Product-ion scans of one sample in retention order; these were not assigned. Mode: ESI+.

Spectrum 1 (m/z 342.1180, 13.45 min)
56.9870: I = 26
72.9710: I = 100
74.0021: I = 26
91.0590: I = 45
92.0591: I = 18
96.9981: I = 21
99.0751: I = 79
100.0710: I = 22
133.0680: I = 87
151.0100: I = 49

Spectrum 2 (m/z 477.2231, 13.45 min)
119.1201: I = 100
133.0031: I = 12
135.0600: I = 10
225.0190: I = 10
240.0441: I = 11
265.0830: I = 11
296.0960: I = 11
300.0421: I = 11
370.0891: I = 15
383.1931: I = 19

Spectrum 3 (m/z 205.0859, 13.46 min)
93.0420: I = 15
118.9521: I = 22
121.9850: I = 24
146.0200: I = 21
149.9771: I = 68
162.1440: I = 16
163.9990: I = 53
164.9700: I = 100
188.0780: I = 41
190.9970: I = 67

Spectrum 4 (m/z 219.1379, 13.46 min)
54.9680: I = 15
82.9101: I = 14
84.0390: I = 12
100.0001: I = 100
100.9490: I = 10
112.0590: I = 25
155.0461: I = 17
156.0990: I = 44
174.0950: I = 21
202.8880: I = 10

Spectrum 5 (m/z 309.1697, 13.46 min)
57.0380: I = 57
58.9671: I = 98
84.9560: I = 100
109.1141: I = 25
114.9620: I = 78
123.1070: I = 51
175.0681: I = 27
193.0940: I = 26
207.0870: I = 24
221.1001: I = 100

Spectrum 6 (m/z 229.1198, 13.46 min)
54.9351: I = 27
66.9721: I = 18
69.0861: I = 34
88.0451: I = 17
95.0500: I = 20
100.0770: I = 100
107.9670: I = 29
109.0821: I = 18
114.9790: I = 14
150.9330: I = 20

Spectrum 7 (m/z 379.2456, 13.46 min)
84.9960: I = 9
102.1080: I = 9
109.0430: I = 8
123.0460: I = 11
250.0701: I = 9
319.1841: I = 17
323.2240: I = 12
337.1890: I = 7
361.2130: I = 15
379.2420: I = 100

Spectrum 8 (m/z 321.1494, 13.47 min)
83.0470: I = 26
94.9921: I = 34
99.0171: I = 100
109.0960: I = 44
120.9350: I = 27
122.9941: I = 32
148.9840: I = 37
155.0030: I = 25
275.2620: I = 28
303.0400: I = 41

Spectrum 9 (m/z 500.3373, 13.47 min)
58.9220: I = 33
73.9960: I = 100
85.0661: I = 19
86.0980: I = 40
88.0501: I = 66
103.1090: I = 24
119.0510: I = 31
123.1670: I = 18
135.0410: I = 22
429.2640: I = 27

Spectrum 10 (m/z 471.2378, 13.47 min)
88.9700: I = 6
102.0920: I = 8
119.0790: I = 100
123.0210: I = 8
133.0001: I = 7
184.1210: I = 7
371.2681: I = 4
396.9711: I = 4
453.2680: I = 6
454.3210: I = 4

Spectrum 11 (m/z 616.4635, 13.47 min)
71.0760: I = 31
85.1011: I = 54
89.0100: I = 100
133.0791: I = 68
176.9651: I = 47
326.8550: I = 19
437.0820: I = 21
541.8901: I = 23
599.3780: I = 28
600.3431: I = 25

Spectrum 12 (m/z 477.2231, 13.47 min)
119.0701: I = 100
120.1090: I = 56
166.9960: I = 21
225.0880: I = 22
227.0560: I = 25
239.1470: I = 21
241.0251: I = 23
301.1560: I = 21
371.0930: I = 33
384.1740: I = 26

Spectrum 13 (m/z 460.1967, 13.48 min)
118.9921: I = 100
120.0240: I = 61
133.0470: I = 11
150.9980: I = 9
166.9910: I = 7
225.0891: I = 7
293.0960: I = 17
301.1271: I = 8
349.1211: I = 23
405.0760: I = 6

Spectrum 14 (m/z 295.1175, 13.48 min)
57.0440: I = 21
73.0230: I = 23
91.0591: I = 24
217.0540: I = 9
221.1550: I = 12
222.0840: I = 9
225.0410: I = 100
226.9951: I = 18
239.0780: I = 11
295.1140: I = 43

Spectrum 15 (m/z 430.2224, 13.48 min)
119.0680: I = 45
123.0751: I = 40
133.0741: I = 97
134.0510: I = 19
199.1290: I = 16
216.0990: I = 100
279.0780: I = 27
358.9890: I = 14
360.0000: I = 42
395.1151: I = 20

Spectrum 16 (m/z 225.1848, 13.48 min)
54.9571: I = 100
56.9421: I = 9
69.0100: I = 8
79.0441: I = 11
81.0421: I = 35
95.0400: I = 8
105.0380: I = 43
109.0740: I = 6
209.0531: I = 8
210.9910: I = 6

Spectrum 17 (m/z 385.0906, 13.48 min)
99.1120: I = 26
102.1160: I = 19
119.0741: I = 31
149.0130: I = 20
167.0250: I = 26
221.0410: I = 42
225.0990: I = 100
239.0480: I = 46
298.9701: I = 32
385.0920: I = 44

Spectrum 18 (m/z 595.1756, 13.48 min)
119.1170: I = 31
120.9550: I = 43
132.9980: I = 31
134.8370: I = 12
213.0901: I = 100
241.1121: I = 17
409.2111: I = 90
430.4630: I = 9
475.0220: I = 11
501.1821: I = 50

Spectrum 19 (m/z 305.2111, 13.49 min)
69.0151: I = 8
80.9950: I = 8
111.1090: I = 12
119.0650: I = 8
121.0810: I = 13
123.1030: I = 11
135.0710: I = 13
164.0170: I = 41
199.0830: I = 100
287.2511: I = 13

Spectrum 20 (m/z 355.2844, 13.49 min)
56.9400: I = 6
72.9960: I = 33
90.9970: I = 28
111.1201: I = 5
119.0810: I = 100
135.0530: I = 4
268.9090: I = 6
285.0380: I = 42
299.2320: I = 6
337.1771: I = 4

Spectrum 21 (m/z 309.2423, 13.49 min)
57.0541: I = 45
58.9031: I = 100
85.0210: I = 60
109.0881: I = 20
114.9710: I = 62
123.0820: I = 42
165.0320: I = 19
175.1140: I = 29
207.1070: I = 22
221.0220: I = 71

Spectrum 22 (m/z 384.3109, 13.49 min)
58.8980: I = 22
85.0340: I = 37
119.1280: I = 100
120.1000: I = 53
123.1490: I = 21
198.1240: I = 14
202.0341: I = 20
253.0300: I = 12
284.1850: I = 27
322.2180: I = 14

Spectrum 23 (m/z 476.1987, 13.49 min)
102.0720: I = 54
119.0530: I = 100
120.0820: I = 64
123.1140: I = 70
149.0240: I = 35
202.0401: I = 78
240.1410: I = 35
372.0780: I = 50
412.7121: I = 42
461.1190: I = 56

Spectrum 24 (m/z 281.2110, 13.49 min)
56.9050: I = 14
68.9980: I = 11
72.9910: I = 20
83.0090: I = 12
91.0201: I = 17
107.1200: I = 16
133.0410: I = 100
135.0891: I = 23
265.0050: I = 23
267.0121: I = 36

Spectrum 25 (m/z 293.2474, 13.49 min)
56.9711: I = 5
101.0630: I = 15
123.0171: I = 100
149.0750: I = 9
180.9950: I = 8
197.1150: I = 14
209.0870: I = 6
233.0450: I = 9
237.2580: I = 3
275.2071: I = 3

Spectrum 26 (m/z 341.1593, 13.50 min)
54.9141: I = 13
73.0800: I = 62
91.0421: I = 100
99.0141: I = 84
177.0710: I = 8
229.0510: I = 15
250.0450: I = 8
285.0540: I = 18
299.0830: I = 17
324.9940: I = 26

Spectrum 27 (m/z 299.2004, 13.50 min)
56.9981: I = 17
72.9501: I = 14
81.0521: I = 12
83.0500: I = 16
95.0390: I = 12
135.1560: I = 12
252.9860: I = 15
281.1201: I = 100
283.0731: I = 82
284.9970: I = 54

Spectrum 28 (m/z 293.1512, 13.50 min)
56.9651: I = 5
95.0481: I = 3
101.0770: I = 12
122.9680: I = 100
149.0500: I = 6
181.0000: I = 5
197.0750: I = 16
209.1060: I = 5
233.1521: I = 7
237.0110: I = 4

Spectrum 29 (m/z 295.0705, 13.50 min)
72.9410: I = 20
90.9581: I = 23
133.0580: I = 7
164.9870: I = 8
193.0750: I = 6
221.0690: I = 10
222.1171: I = 10
225.1270: I = 100
226.9780: I = 17
239.1281: I = 9

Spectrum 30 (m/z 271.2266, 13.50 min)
56.9531: I = 89
57.9251: I = 100
69.0280: I = 48
83.0540: I = 52
95.0310: I = 74
96.0390: I = 49
109.0210: I = 45
194.0080: I = 48
229.9441: I = 49
254.2781: I = 68

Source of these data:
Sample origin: Homo sapiens
Acquired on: Orbitrap Eclipse
Preparation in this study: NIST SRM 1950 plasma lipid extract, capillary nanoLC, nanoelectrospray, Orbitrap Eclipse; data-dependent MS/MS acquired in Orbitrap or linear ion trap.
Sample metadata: material: plasma (NIST SRM 1950 reference material); method: MS/MS in quadrupole linear ion trap
Title: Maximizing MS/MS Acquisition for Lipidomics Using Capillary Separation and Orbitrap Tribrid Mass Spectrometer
